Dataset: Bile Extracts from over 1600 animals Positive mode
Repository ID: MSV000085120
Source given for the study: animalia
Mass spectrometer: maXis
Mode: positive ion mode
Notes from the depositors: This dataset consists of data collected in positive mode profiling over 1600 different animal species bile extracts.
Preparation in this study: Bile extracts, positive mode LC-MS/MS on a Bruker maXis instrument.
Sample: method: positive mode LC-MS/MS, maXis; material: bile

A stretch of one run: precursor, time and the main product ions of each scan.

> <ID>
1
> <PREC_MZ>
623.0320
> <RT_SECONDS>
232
m/e	RelativeIntensity
623.031	992
559.018	36
558.015	325
541.006	118
540.007	999
478.988	57
477.990	404
475.993	222
457.982	61
455.989	210
415.972	135
413.977	151
395.958	42
393.971	247
373.965	41
353.955	55
352.943	35
351.958	85
333.953	43
331.955	119
329.959	36
291.940	40
290.929	36
289.942	71
287.949	56
274.932	39
269.939	44
125.998	39

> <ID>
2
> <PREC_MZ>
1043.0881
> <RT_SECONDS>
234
m/e	RelativeIntensity
1035.599	40
1034.598	45
1033.599	128
1032.598	336
1032.462	29
1031.595	508
1014.617	27
1013.584	34
541.291	30
540.277	102
539.280	295
538.278	999
538.164	50
533.330	29
521.269	36
520.268	41
518.302	54
517.300	145
516.300	389
516.212	46
500.293	78
500.262	64
499.291	213
498.288	810
482.276	77
481.278	187
480.277	776
464.273	102
463.269	247
462.267	805
462.162	29
413.262	23
338.246	31
337.249	39

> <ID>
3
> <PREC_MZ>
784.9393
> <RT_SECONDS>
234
m/e	RelativeIntensity
541.285	25
540.281	83
539.285	350
538.282	999
521.277	65
520.268	201
517.306	34
516.301	78
502.262	135
499.291	81
498.283	165
484.248	52
482.276	57
481.281	106
480.277	343
480.191	21
464.272	104
463.269	272
462.265	937
413.268	120
395.250	45
338.258	77
337.249	131
319.243	34
227.144	28
126.029	23

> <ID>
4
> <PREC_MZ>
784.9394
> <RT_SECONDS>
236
m/e	RelativeIntensity
541.283	26
540.279	109
539.283	346
539.211	40
538.280	999
538.112	23
522.264	24
521.274	96
520.265	221
517.305	35
516.298	62
503.252	33
502.256	103
500.282	37
499.292	82
498.288	231
484.244	33
482.280	35
481.279	143
480.277	311
464.270	64
463.268	289
462.266	976
462.160	26
414.269	30
413.262	64
396.260	21
395.254	46
338.256	45
337.250	196
337.193	21
319.243	42
227.144	31
148.008	33

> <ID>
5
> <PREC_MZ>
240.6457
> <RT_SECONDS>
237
m/e	RelativeIntensity
237.167	199
227.183	87
226.169	67
225.165	121
213.165	161
211.148	180
209.132	89
201.166	163
199.149	158
197.135	125
187.150	56
185.136	230
184.126	58
183.117	127
181.107	79
173.134	65
171.120	147
169.101	140
159.123	209
157.103	131
155.090	67
145.103	171
143.088	125
142.081	56
135.122	81
133.107	92
131.091	131
128.028	68
127.029	68
126.027	999
119.089	57
117.072	59
108.015	187
107.094	61
105.077	108
95.095	67

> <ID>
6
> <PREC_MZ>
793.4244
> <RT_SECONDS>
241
m/e	RelativeIntensity
555.255	30
554.248	88
538.275	112
520.242	26
518.219	46
516.295	34
501.216	29
500.212	98
499.282	47
498.285	130
498.183	37
482.277	42
481.276	83
480.279	302
465.275	32
464.270	50
463.264	309
462.267	999
338.261	30
337.257	181
319.243	62
208.071	30
126.026	23

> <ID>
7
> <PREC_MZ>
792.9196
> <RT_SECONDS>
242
m/e	RelativeIntensity
560.253	27
555.255	27
554.244	60
539.292	51
538.274	107
538.226	35
520.277	32
518.233	33
517.294	36
516.304	73
502.203	29
501.206	60
500.217	79
500.193	88
499.294	31
498.288	127
498.204	21
482.278	48
481.276	85
480.278	381
465.261	36
464.262	98
463.273	316
462.264	999
355.241	21
354.170	30
352.160	37
338.251	70
337.253	237
319.235	54
208.063	25

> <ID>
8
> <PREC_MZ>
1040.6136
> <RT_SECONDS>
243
m/e	RelativeIntensity
1035.593	31
1035.550	31
1034.595	67
1033.598	158
1032.600	371
1031.599	539
1031.413	25
1014.569	27
1013.593	47
540.282	86
539.289	235
538.281	999
533.324	65
521.273	32
520.271	76
519.297	27
518.296	78
517.302	111
516.299	570
502.261	27
501.287	58
500.288	103
499.294	263
498.290	813
484.285	36
483.277	63
482.275	95
481.283	218
480.279	755
466.271	33
465.268	59
464.273	104
463.273	223
462.267	704
413.270	29
337.251	62

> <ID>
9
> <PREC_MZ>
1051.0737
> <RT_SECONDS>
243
m/e	RelativeIntensity
1035.594	44
1034.551	103
1034.496	50
1033.606	143
1033.523	98
1032.598	240
1031.598	390
1031.451	45
1013.591	45
560.257	52
554.246	64
540.282	45
539.284	235
538.280	783
538.165	57
533.326	90
520.272	86
518.305	59
517.304	201
516.295	562
500.300	69
500.266	78
499.281	317
498.290	999
498.193	66
482.278	91
481.283	223
480.280	839
465.270	41
464.273	90
463.269	354
462.266	993
462.147	39
338.260	41
337.260	55
337.242	47

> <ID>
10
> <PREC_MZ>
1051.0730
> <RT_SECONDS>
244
m/e	RelativeIntensity
1035.567	51
1035.511	45
1034.552	59
1034.463	47
1033.605	169
1033.525	179
1032.603	222
1031.592	331
1015.487	68
997.445	42
560.244	41
554.241	77
540.293	54
539.285	242
539.214	49
538.282	893
533.318	91
520.276	108
518.294	98
517.306	290
516.300	505
516.232	84
501.298	58
500.291	179
499.287	223
498.290	999
482.270	83
481.277	259
480.278	910
480.174	49
480.116	42
464.255	153
463.275	303
462.268	983
462.168	70
337.252	96

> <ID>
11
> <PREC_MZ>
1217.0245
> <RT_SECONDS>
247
m/e	RelativeIntensity
1075.528	46
1070.538	123
1069.555	152
1069.472	88
1056.563	51
1054.589	79
1054.481	42
1053.574	138
1053.513	88
1052.538	74
1051.553	114
1034.597	97
1034.512	82
1033.608	239
1032.594	450
1031.601	999
1014.614	48
1013.587	50
540.291	42
539.275	121
538.287	220
518.300	62
517.297	196
516.297	591
501.293	44
500.288	147
499.292	323
499.225	48
498.290	650
498.212	124
482.275	129
481.280	274
480.278	618
464.277	117
463.262	186
462.267	947

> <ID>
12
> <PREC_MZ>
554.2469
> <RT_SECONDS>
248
m/e	RelativeIntensity
554.246	999
552.299	43
551.234	16
541.266	13
537.233	52
536.236	154
536.164	19
535.262	13
519.217	16
518.241	25
518.195	15
501.227	12
500.212	26
430.164	13
245.075	13
239.080	12
185.067	13
184.072	65
174.058	17
147.996	12
147.128	15
145.074	12
112.098	12
104.105	12
